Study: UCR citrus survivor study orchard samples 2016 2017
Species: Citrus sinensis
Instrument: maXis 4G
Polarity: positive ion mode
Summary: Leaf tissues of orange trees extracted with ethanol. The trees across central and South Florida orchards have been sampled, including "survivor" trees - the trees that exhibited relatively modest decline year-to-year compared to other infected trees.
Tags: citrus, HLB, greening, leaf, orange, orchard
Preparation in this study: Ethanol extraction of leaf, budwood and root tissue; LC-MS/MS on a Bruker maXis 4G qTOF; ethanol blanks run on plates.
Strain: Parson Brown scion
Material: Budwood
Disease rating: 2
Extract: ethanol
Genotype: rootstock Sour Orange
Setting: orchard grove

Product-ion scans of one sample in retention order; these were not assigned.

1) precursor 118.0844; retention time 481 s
mz 96.993 intensity 582 | mz 118.084 intensity 9999

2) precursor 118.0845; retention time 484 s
mz 105.522 intensity 716 | mz 118.085 intensity 9999

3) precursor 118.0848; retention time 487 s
mz 76.039 intensity 702 | mz 118.084 intensity 9999

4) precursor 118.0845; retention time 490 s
mz 117.072 intensity 716 | mz 117.974 intensity 1744 | mz 118.085 intensity 9999 | mz 118.118 intensity 1433

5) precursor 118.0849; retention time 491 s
mz 93.953 intensity 826 | mz 96.952 intensity 666 | mz 118.085 intensity 9999

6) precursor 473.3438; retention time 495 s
mz 266.158 intensity 690 | mz 287.031 intensity 709 | mz 305.285 intensity 727 | mz 360.709 intensity 653 | mz 374.184 intensity 709 | mz 384.471 intensity 671 | mz 387.176 intensity 560 | mz 388.818 intensity 615 | mz 411.994 intensity 895 | mz 473.339 intensity 9999

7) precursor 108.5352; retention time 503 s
mz 85.006 intensity 7392 | mz 87.006 intensity 6088 | mz 95.011 intensity 5219 | mz 96.010 intensity 9999 | mz 97.989 intensity 4782

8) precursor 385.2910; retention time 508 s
mz 268.952 intensity 912 | mz 274.894 intensity 1108 | mz 290.898 intensity 1042 | mz 349.203 intensity 1075 | mz 349.862 intensity 1042 | mz 351.398 intensity 1009 | mz 354.881 intensity 1042 | mz 362.055 intensity 1042 | mz 369.881 intensity 912 | mz 385.292 intensity 9999

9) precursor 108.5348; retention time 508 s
mz 88.013 intensity 4643 | mz 96.009 intensity 9999 | mz 96.920 intensity 6430

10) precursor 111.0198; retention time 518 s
mz 78.996 intensity 2666 | mz 87.002 intensity 9999 | mz 88.002 intensity 4379 | mz 88.022 intensity 3903 | mz 96.007 intensity 5239 | mz 97.010 intensity 4951 | mz 99.012 intensity 2761 | mz 100.013 intensity 5239 | mz 102.019 intensity 2475 | mz 105.013 intensity 3142

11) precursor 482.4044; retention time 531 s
mz 87.045 intensity 831 | mz 89.058 intensity 1424 | mz 101.069 intensity 1098 | mz 133.079 intensity 1098 | mz 283.175 intensity 9999 | mz 401.986 intensity 861 | mz 445.333 intensity 950 | mz 452.982 intensity 861 | mz 465.378 intensity 861 | mz 482.399 intensity 6201

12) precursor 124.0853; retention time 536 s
mz 84.958 intensity 1310 | mz 99.023 intensity 436 | mz 102.968 intensity 337 | mz 124.086 intensity 9999

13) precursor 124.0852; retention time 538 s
mz 84.958 intensity 1067 | mz 102.970 intensity 580 | mz 109.032 intensity 649 | mz 113.960 intensity 1114 | mz 124.085 intensity 9999

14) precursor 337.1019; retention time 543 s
mz 223.076 intensity 6251 | mz 250.947 intensity 6251 | mz 256.884 intensity 6749 | mz 272.891 intensity 7502 | mz 274.858 intensity 7502 | mz 292.903 intensity 6251 | mz 303.944 intensity 6998 | mz 312.922 intensity 9999 | mz 330.920 intensity 7253 | mz 335.212 intensity 5750

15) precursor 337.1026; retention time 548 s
mz 95.010 intensity 969 | mz 184.964 intensity 1356 | mz 269.916 intensity 1395 | mz 280.843 intensity 969 | mz 299.894 intensity 1124 | mz 306.901 intensity 1124 | mz 308.894 intensity 1318 | mz 314.389 intensity 892 | mz 320.191 intensity 1356 | mz 337.106 intensity 9999

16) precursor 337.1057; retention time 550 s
mz 248.027 intensity 5000 | mz 254.887 intensity 5892 | mz 269.902 intensity 5178 | mz 282.858 intensity 5535 | mz 300.900 intensity 6785 | mz 305.079 intensity 5714 | mz 308.901 intensity 9999 | mz 315.117 intensity 5357 | mz 331.923 intensity 4464 | mz 335.221 intensity 4821

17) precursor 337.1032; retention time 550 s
mz 238.889 intensity 1398 | mz 288.714 intensity 1144 | mz 290.896 intensity 2119 | mz 292.947 intensity 1313 | mz 305.096 intensity 1313 | mz 306.853 intensity 1526 | mz 309.910 intensity 1186 | mz 326.915 intensity 1229 | mz 332.921 intensity 1144 | mz 337.102 intensity 9999

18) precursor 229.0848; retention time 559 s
mz 143.053 intensity 1190 | mz 159.043 intensity 1618 | mz 159.064 intensity 857 | mz 173.062 intensity 857 | mz 175.040 intensity 1285 | mz 187.036 intensity 1857 | mz 208.064 intensity 1000 | mz 213.051 intensity 1500 | mz 214.063 intensity 1000 | mz 229.083 intensity 9999

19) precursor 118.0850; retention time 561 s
mz 108.020 intensity 540 | mz 118.085 intensity 9999

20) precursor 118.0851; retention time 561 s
mz 116.970 intensity 393 | mz 117.053 intensity 324 | mz 117.959 intensity 1111 | mz 118.085 intensity 9999 | mz 118.120 intensity 417

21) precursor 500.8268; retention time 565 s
mz 250.160 intensity 550 | mz 270.165 intensity 437 | mz 292.888 intensity 314 | mz 317.201 intensity 568 | mz 344.208 intensity 384 | mz 345.238 intensity 358 | mz 364.752 intensity 323 | mz 373.736 intensity 341 | mz 445.300 intensity 341 | mz 500.828 intensity 9999

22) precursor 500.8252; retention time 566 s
mz 298.204 intensity 295 | mz 317.206 intensity 420 | mz 322.190 intensity 261 | mz 345.239 intensity 329 | mz 373.745 intensity 505 | mz 378.805 intensity 250 | mz 436.152 intensity 272 | mz 446.871 intensity 233 | mz 487.356 intensity 216 | mz 500.827 intensity 9999

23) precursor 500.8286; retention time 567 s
mz 166.161 intensity 560 | mz 319.150 intensity 499 | mz 324.696 intensity 696 | mz 367.744 intensity 590 | mz 369.274 intensity 605 | mz 373.743 intensity 529 | mz 418.037 intensity 666 | mz 425.962 intensity 711 | mz 446.433 intensity 529 | mz 500.825 intensity 9999

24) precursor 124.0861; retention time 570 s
mz 84.958 intensity 336 | mz 99.023 intensity 584 | mz 102.969 intensity 292 | mz 124.085 intensity 9999

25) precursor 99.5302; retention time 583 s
mz 88.002 intensity 3823 | mz 97.008 intensity 9999

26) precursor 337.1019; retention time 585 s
mz 84.959 intensity 899 | mz 103.073 intensity 899 | mz 175.128 intensity 1124 | mz 217.052 intensity 1236 | mz 286.886 intensity 899 | mz 301.877 intensity 1086 | mz 308.207 intensity 1011 | mz 309.905 intensity 1161 | mz 311.104 intensity 973 | mz 337.101 intensity 9999

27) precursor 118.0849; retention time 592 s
mz 76.929 intensity 657 | mz 94.939 intensity 379 | mz 97.017 intensity 1161 | mz 118.084 intensity 9999

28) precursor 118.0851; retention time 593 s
mz 76.929 intensity 375 | mz 118.085 intensity 9999

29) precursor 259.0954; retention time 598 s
mz 123.123 intensity 2605 | mz 149.056 intensity 2500 | mz 183.079 intensity 2500 | mz 189.053 intensity 3646 | mz 216.920 intensity 5315 | mz 229.048 intensity 8752 | mz 240.877 intensity 2709 | mz 242.943 intensity 2396 | mz 248.926 intensity 3543 | mz 252.947 intensity 9999

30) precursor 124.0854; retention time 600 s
mz 83.058 intensity 346 | mz 84.958 intensity 1107 | mz 97.077 intensity 208 | mz 124.086 intensity 9999

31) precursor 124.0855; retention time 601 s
mz 83.059 intensity 624 | mz 84.960 intensity 613 | mz 102.970 intensity 520 | mz 124.086 intensity 9999

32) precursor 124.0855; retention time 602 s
mz 83.063 intensity 246 | mz 84.932 intensity 370 | mz 84.958 intensity 482 | mz 107.057 intensity 202 | mz 124.085 intensity 9999

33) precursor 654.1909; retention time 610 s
mz 205.164 intensity 1070 | mz 464.103 intensity 956 | mz 492.101 intensity 1640 | mz 494.146 intensity 2118 | mz 506.116 intensity 1025 | mz 520.116 intensity 1344 | mz 522.150 intensity 1435 | mz 594.163 intensity 9999 | mz 595.166 intensity 2414 | mz 596.167 intensity 4851

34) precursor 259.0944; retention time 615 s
mz 157.814 intensity 970 | mz 157.879 intensity 677 | mz 173.034 intensity 993 | mz 191.934 intensity 722 | mz 205.048 intensity 880 | mz 217.048 intensity 1196 | mz 229.049 intensity 1850 | mz 234.935 intensity 1241 | mz 252.948 intensity 1128 | mz 259.092 intensity 9999

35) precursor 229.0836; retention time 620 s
mz 134.995 intensity 969 | mz 142.984 intensity 1531 | mz 152.960 intensity 1000 | mz 175.037 intensity 4467 | mz 187.040 intensity 1937 | mz 204.946 intensity 1094 | mz 209.897 intensity 1094 | mz 214.066 intensity 1219 | mz 215.074 intensity 1219 | mz 229.082 intensity 9999

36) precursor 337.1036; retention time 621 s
mz 218.887 intensity 7098 | mz 229.081 intensity 7740 | mz 252.908 intensity 6129 | mz 271.882 intensity 9999 | mz 290.899 intensity 7098 | mz 293.988 intensity 6771 | mz 302.895 intensity 7419 | mz 313.880 intensity 7419 | mz 328.906 intensity 6771 | mz 333.874 intensity 6771

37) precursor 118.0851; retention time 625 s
mz 76.930 intensity 571 | mz 94.941 intensity 649 | mz 106.014 intensity 597 | mz 118.084 intensity 9999

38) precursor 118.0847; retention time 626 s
mz 76.931 intensity 630 | mz 118.084 intensity 9999

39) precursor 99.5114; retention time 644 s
mz 88.004 intensity 2012 | mz 88.998 intensity 1953 | mz 97.009 intensity 9999

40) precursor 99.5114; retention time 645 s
mz 88.002 intensity 4533 | mz 89.003 intensity 3200 | mz 97.010 intensity 9999 | mz 97.026 intensity 8266

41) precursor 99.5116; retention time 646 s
mz 97.007 intensity 9999

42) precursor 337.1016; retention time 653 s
mz 170.153 intensity 1244 | mz 225.072 intensity 1196 | mz 267.865 intensity 1053 | mz 290.884 intensity 1053 | mz 299.152 intensity 1148 | mz 308.908 intensity 1339 | mz 316.130 intensity 1388 | mz 321.311 intensity 1196 | mz 335.301 intensity 1196 | mz 337.104 intensity 9999

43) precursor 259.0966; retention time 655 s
mz 155.084 intensity 1128 | mz 172.045 intensity 973 | mz 177.055 intensity 895 | mz 189.052 intensity 2024 | mz 205.050 intensity 2024 | mz 206.057 intensity 1089 | mz 229.044 intensity 2529 | mz 251.917 intensity 934 | mz 252.946 intensity 1595 | mz 259.093 intensity 9999

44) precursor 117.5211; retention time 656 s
mz 76.931 intensity 9999 | mz 94.930 intensity 6664

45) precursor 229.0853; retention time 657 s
mz 119.050 intensity 1267 | mz 119.981 intensity 1444 | mz 160.025 intensity 810 | mz 163.960 intensity 1971 | mz 175.039 intensity 1514 | mz 185.056 intensity 1056 | mz 185.094 intensity 810 | mz 196.908 intensity 951 | mz 216.152 intensity 845 | mz 229.083 intensity 9999

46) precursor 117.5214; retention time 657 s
mz 76.932 intensity 9499 | mz 104.937 intensity 9999

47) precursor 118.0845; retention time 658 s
mz 84.102 intensity 307 | mz 94.940 intensity 566 | mz 118.084 intensity 9999

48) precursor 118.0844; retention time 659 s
mz 94.941 intensity 818 | mz 107.017 intensity 671 | mz 118.084 intensity 9999

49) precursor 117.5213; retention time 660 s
mz 88.004 intensity 9999 | mz 93.958 intensity 9310 | mz 112.939 intensity 8273

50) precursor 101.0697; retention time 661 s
mz 89.003 intensity 948 | mz 97.025 intensity 948 | mz 98.007 intensity 3464 | mz 101.069 intensity 9999

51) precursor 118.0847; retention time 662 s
mz 76.039 intensity 453 | mz 108.020 intensity 514 | mz 108.938 intensity 350 | mz 118.085 intensity 9999

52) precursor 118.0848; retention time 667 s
mz 76.932 intensity 559 | mz 94.942 intensity 1500 | mz 106.015 intensity 853 | mz 108.012 intensity 323 | mz 118.085 intensity 9999

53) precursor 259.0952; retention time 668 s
mz 117.956 intensity 1551 | mz 135.971 intensity 1221 | mz 152.117 intensity 990 | mz 185.108 intensity 924 | mz 202.029 intensity 891 | mz 205.045 intensity 1286 | mz 217.892 intensity 924 | mz 231.072 intensity 1056 | mz 235.894 intensity 4355 | mz 259.093 intensity 9999

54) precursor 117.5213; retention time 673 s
mz 76.932 intensity 6669 | mz 94.940 intensity 9999

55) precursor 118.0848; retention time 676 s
mz 76.930 intensity 417 | mz 94.942 intensity 727 | mz 97.948 intensity 242 | mz 118.085 intensity 9999

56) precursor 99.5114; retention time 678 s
mz 90.504 intensity 1708 | mz 92.769 intensity 2134 | mz 92.949 intensity 1525 | mz 96.953 intensity 2254 | mz 97.009 intensity 8290 | mz 99.511 intensity 9999

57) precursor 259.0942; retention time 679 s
mz 160.098 intensity 935 | mz 199.913 intensity 1219 | mz 205.051 intensity 1666 | mz 213.984 intensity 1057 | mz 217.048 intensity 1748 | mz 230.059 intensity 1057 | mz 243.060 intensity 1382 | mz 244.072 intensity 975 | mz 253.908 intensity 1138 | mz 259.093 intensity 9999

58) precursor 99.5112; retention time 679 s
mz 75.302 intensity 2500 | mz 88.003 intensity 2500 | mz 97.009 intensity 9999 | mz 98.005 intensity 2156 | mz 99.509 intensity 5170

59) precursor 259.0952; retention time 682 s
mz 180.937 intensity 1565 | mz 188.073 intensity 1218 | mz 205.049 intensity 1999 | mz 223.893 intensity 1218 | mz 230.049 intensity 1870 | mz 232.087 intensity 1609 | mz 235.895 intensity 1739 | mz 243.903 intensity 1870 | mz 253.905 intensity 1305 | mz 259.093 intensity 9999

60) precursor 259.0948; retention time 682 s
mz 90.975 intensity 1618 | mz 135.960 intensity 712 | mz 136.968 intensity 906 | mz 141.974 intensity 809 | mz 201.049 intensity 679 | mz 217.047 intensity 745 | mz 217.090 intensity 1133 | mz 253.909 intensity 809 | mz 256.025 intensity 1100 | mz 259.093 intensity 9999

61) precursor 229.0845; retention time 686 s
mz 148.087 intensity 679 | mz 159.042 intensity 1171 | mz 173.160 intensity 749 | mz 175.037 intensity 1428 | mz 187.043 intensity 1030 | mz 189.093 intensity 726 | mz 190.113 intensity 586 | mz 194.190 intensity 609 | mz 206.991 intensity 609 | mz 229.082 intensity 9999

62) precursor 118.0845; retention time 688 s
mz 76.928 intensity 228 | mz 85.940 intensity 228 | mz 118.084 intensity 9999

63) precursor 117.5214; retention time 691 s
mz 94.942 intensity 9999 | mz 103.949 intensity 8803

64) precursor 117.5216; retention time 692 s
mz 104.935 intensity 9999 | mz 112.953 intensity 6428

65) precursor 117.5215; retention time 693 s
mz 76.928 intensity 3719 | mz 94.941 intensity 9999 | mz 105.014 intensity 4185

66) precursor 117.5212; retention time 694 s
mz 74.936 intensity 4331 | mz 76.037 intensity 9331 | mz 76.930 intensity 9999 | mz 115.960 intensity 6002

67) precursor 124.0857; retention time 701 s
mz 115.969 intensity 86 | mz 124.086 intensity 9999

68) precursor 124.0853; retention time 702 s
mz 97.074 intensity 90 | mz 124.085 intensity 9999

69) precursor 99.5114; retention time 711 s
mz 78.998 intensity 1666 | mz 88.003 intensity 1733 | mz 97.008 intensity 9999 | mz 97.996 intensity 1400

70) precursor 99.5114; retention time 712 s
mz 74.938 intensity 8212 | mz 89.001 intensity 9999 | mz 97.010 intensity 9286

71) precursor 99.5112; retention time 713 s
mz 74.932 intensity 1333 | mz 87.004 intensity 1999 | mz 88.003 intensity 8666 | mz 97.010 intensity 9999 | mz 98.009 intensity 4970

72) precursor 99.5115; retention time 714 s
mz 78.998 intensity 1730 | mz 84.498 intensity 2372 | mz 97.009 intensity 4038 | mz 99.513 intensity 9999

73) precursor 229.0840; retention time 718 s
mz 145.955 intensity 1097 | mz 163.962 intensity 1016 | mz 174.066 intensity 1097 | mz 183.969 intensity 1178 | mz 185.037 intensity 1138 | mz 186.981 intensity 1992 | mz 187.035 intensity 1666 | mz 190.094 intensity 935 | mz 202.138 intensity 1016 | mz 229.081 intensity 9999

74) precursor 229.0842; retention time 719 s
mz 85.033 intensity 1484 | mz 115.015 intensity 1703 | mz 135.938 intensity 1092 | mz 163.958 intensity 1572 | mz 175.040 intensity 2402 | mz 186.981 intensity 2445 | mz 211.128 intensity 1222 | mz 213.052 intensity 2009 | mz 214.063 intensity 2270 | mz 229.083 intensity 9999

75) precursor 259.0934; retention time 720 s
mz 121.962 intensity 948 | mz 202.233 intensity 830 | mz 205.048 intensity 2490 | mz 215.068 intensity 988 | mz 217.042 intensity 948 | mz 218.048 intensity 830 | mz 229.049 intensity 3479 | mz 230.047 intensity 870 | mz 235.888 intensity 1265 | mz 259.096 intensity 9999

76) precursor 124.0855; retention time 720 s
mz 83.056 intensity 66 | mz 84.044 intensity 79 | mz 121.860 intensity 70 | mz 124.085 intensity 9999

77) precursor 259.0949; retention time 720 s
mz 100.075 intensity 5185 | mz 227.068 intensity 7592 | mz 230.890 intensity 5000 | mz 233.898 intensity 9999 | mz 235.899 intensity 8703 | mz 238.877 intensity 4444 | mz 243.102 intensity 6296 | mz 244.063 intensity 7777 | mz 247.107 intensity 4814 | mz 253.896 intensity 5555

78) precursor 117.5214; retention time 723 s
mz 75.935 intensity 5388 | mz 105.017 intensity 9999 | mz 112.952 intensity 6925

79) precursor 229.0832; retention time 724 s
mz 129.970 intensity 1211 | mz 131.043 intensity 1525 | mz 142.993 intensity 1031 | mz 154.054 intensity 1300 | mz 155.976 intensity 1031 | mz 160.076 intensity 1031 | mz 163.971 intensity 1749 | mz 175.039 intensity 2287 | mz 201.057 intensity 1031 | mz 229.084 intensity 9999

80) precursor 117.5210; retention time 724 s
mz 76.934 intensity 7144 | mz 93.944 intensity 9999

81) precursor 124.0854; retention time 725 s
mz 83.057 intensity 74 | mz 115.961 intensity 105 | mz 116.971 intensity 105 | mz 124.085 intensity 9999

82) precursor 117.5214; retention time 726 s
mz 94.931 intensity 9999 | mz 104.937 intensity 8694 | mz 115.044 intensity 9568

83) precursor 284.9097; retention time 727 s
mz 210.883 intensity 4189 | mz 228.898 intensity 2071 | mz 230.866 intensity 1847 | mz 233.897 intensity 4775 | mz 243.885 intensity 2162 | mz 246.908 intensity 2116 | mz 251.907 intensity 2433 | mz 261.892 intensity 9999 | mz 263.885 intensity 4414 | mz 279.901 intensity 5317

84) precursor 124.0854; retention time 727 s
mz 83.059 intensity 66 | mz 93.956 intensity 57 | mz 96.079 intensity 69 | mz 116.972 intensity 129 | mz 124.085 intensity 9999

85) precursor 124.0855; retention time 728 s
mz 107.060 intensity 75 | mz 124.085 intensity 9999

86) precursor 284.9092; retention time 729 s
mz 147.063 intensity 1566 | mz 195.883 intensity 1647 | mz 233.897 intensity 2248 | mz 238.877 intensity 1806 | mz 256.893 intensity 1405 | mz 261.891 intensity 9999 | mz 262.893 intensity 2450 | mz 263.885 intensity 3293 | mz 279.902 intensity 7631 | mz 280.907 intensity 2048

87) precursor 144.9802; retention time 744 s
mz 115.958 intensity 312 | mz 117.960 intensity 644 | mz 117.977 intensity 520 | mz 119.972 intensity 686 | mz 121.965 intensity 9999 | mz 131.944 intensity 520 | mz 131.967 intensity 810 | mz 135.966 intensity 561 | mz 135.992 intensity 395 | mz 144.979 intensity 7836

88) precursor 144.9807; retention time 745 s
mz 117.972 intensity 888 | mz 119.969 intensity 926 | mz 121.965 intensity 7797 | mz 122.965 intensity 926 | mz 123.960 intensity 850 | mz 135.975 intensity 1390 | mz 144.980 intensity 9999

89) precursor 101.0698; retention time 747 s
mz 79.016 intensity 450 | mz 97.009 intensity 305 | mz 98.005 intensity 397 | mz 101.069 intensity 9999

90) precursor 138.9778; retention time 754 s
mz 81.072 intensity 3331 | mz 112.089 intensity 4345 | mz 115.969 intensity 2464 | mz 116.970 intensity 9999 | mz 118.967 intensity 3766 | mz 138.974 intensity 3478

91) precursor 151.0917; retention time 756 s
mz 109.047 intensity 1747 | mz 110.059 intensity 1262 | mz 110.079 intensity 971 | mz 121.036 intensity 1019 | mz 123.095 intensity 1116 | mz 124.085 intensity 1213 | mz 134.069 intensity 1552 | mz 151.091 intensity 9999

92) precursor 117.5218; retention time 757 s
mz 76.934 intensity 9999

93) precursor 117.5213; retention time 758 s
mz 76.932 intensity 8925 | mz 93.950 intensity 8215 | mz 94.945 intensity 9999

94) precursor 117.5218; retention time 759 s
mz 75.949 intensity 9999

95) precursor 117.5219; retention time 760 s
mz 76.934 intensity 9999 | mz 78.933 intensity 4800 | mz 92.947 intensity 5601 | mz 94.946 intensity 5000 | mz 112.949 intensity 3599

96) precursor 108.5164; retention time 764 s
mz 88.004 intensity 9999 | mz 98.013 intensity 8746

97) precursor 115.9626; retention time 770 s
mz 74.937 intensity 2279 | mz 115.964 intensity 9999

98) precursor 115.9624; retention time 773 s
mz 92.944 intensity 1535 | mz 115.963 intensity 9999

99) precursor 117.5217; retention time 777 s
mz 116.971 intensity 9999 | mz 117.063 intensity 1019 | mz 117.103 intensity 1019 | mz 117.957 intensity 3447 | mz 117.975 intensity 2185

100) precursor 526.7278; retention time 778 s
mz 80.949 intensity 1222 | mz 82.946 intensity 1222 | mz 190.899 intensity 9999 | mz 208.916 intensity 3740 | mz 240.968 intensity 1037 | mz 268.822 intensity 926 | mz 308.016 intensity 1074 | mz 382.751 intensity 1222 | mz 390.918 intensity 1185 | mz 468.747 intensity 1222
